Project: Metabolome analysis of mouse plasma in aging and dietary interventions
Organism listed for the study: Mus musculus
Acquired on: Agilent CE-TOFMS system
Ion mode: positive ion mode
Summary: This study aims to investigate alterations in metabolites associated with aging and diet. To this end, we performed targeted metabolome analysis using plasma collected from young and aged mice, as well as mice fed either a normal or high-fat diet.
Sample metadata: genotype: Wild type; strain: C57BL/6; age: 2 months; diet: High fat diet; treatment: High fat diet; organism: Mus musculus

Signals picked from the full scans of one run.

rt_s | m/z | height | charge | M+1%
5 | 65.968 | 8.6e3 | - | -
7 | 67.436 | 2.2e3 | - | -
9 | 153.031 | 5.7e3 | - | -
10 | 66.024 | 8.5e3 | - | -
10 | 66.559 | 4.8e3 | - | -
10 | 190.985 | 3.0e3 | - | -
11 | 192.011 | 7.4e3 | - | -
11 | 425.213 | 5.8e3 | - | -
11 | 116.996 | 4.2e3 | - | -
12 | 201.112 | 2.4e3 | - | -
13 | 66.945 | 3.2e3 | - | -
15 | 193.987 | 3.1e3 | - | -
15 | 68.072 | 2.8e3 | - | -
15 | 297.239 | 2.4e3 | - | -
15 | 161.998 | 5.3e3 | - | -
15 | 67.446 | 2.3e3 | - | -
16 | 116.986 | 4.1e3 | - | -
16 | 67.308 | 2.6e3 | - | -
18 | 129.033 | 8.1e3 | - | -
18 | 67.508 | 2.2e3 | - | -
19 | 66.973 | 3.2e3 | - | -
19 | 116.996 | 4.0e3 | - | -
19 | 267.228 | 2.3e3 | - | -
20 | 66.385 | 6.0e3 | - | -
20 | 251.073 | 2.6e3 | - | -
21 | 87.080 | 2.5e3 | - | -
22 | 164.996 | 4.2e3 | - | -
24 | 66.503 | 5.1e3 | - | -
24 | 64.017 | 2.7e3 | - | -
25 | 182.033 | 2.8e3 | - | -
25 | 66.278 | 7.8e3 | - | -
25 | 201.112 | 2.6e3 | - | -
26 | 68.019 | 3.9e3 | - | -
27 | 66.230 | 8.0e3 | - | -
27 | 93.053 | 6.5e3 | - | -
27 | 66.413 | 5.6e3 | - | -
27 | 67.138 | 4.0e3 | - | -
27 | 66.813 | 3.6e3 | - | -
29 | 64.792 | 2.2e3 | - | -
29 | 66.352 | 6.3e3 | - | -
